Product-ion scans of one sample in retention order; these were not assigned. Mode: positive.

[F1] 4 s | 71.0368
Ion m/z	intensity
56.965	999
55.055	226
67.510	180
57.058	65
60.958	53
58.505	40

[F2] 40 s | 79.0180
Ion m/z	intensity
56.965	999
67.510	212
76.515	166
71.029	77

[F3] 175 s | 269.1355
Ion m/z	intensity
269.135	999
81.070	74
86.096	68
233.154	67
95.086	64
84.081	63
241.137	58
93.070	51
158.118	49
107.086	45
109.101	44
121.103	42
133.103	41
110.073	39

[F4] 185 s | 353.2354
Ion m/z	intensity
86.097	999
81.070	974
123.117	829
95.085	796
84.081	783
109.101	780
335.230	704
121.103	674
107.086	657
95.049	610
70.065	609
93.070	504
137.098	494
137.060	494

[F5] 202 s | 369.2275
Ion m/z	intensity
369.231	999
86.097	278
121.102	261
353.250	228
95.086	227
81.070	223
107.086	205
109.102	171
109.065	164
93.070	160
351.225	159
133.102	156
145.101	155
84.081	150

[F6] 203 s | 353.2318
Ion m/z	intensity
81.070	999
107.086	969
95.086	894
109.101	877
121.101	801
159.119	760
145.102	715
123.117	690
211.146	683
105.070	644
93.070	641
116.072	637
69.070	632
86.097	616

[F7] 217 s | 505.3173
Ion m/z	intensity
173.133	999
145.101	979
353.248	962
372.262	936
177.128	862
354.251	859
147.117	846
161.132	818
119.086	798
159.117	796
371.258	792
191.143	768
189.128	704
133.101	692

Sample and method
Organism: Mus musculus
Instrument: Q-Exactive
Preparation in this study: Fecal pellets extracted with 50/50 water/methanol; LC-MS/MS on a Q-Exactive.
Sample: cage: 3; dose: 8 weeks; genotype: LDLR knockout; latitude and longitude as deposited: 32.84 N, 117.26 W; medium: high-fat diet; time: collection 1; setting: On counter; material: feces; treatment: room air control; extract: 50/50 water/methanol
Dataset: Mouse Fecal Metabolites
Keywords: Mouse, Fecal, Feces
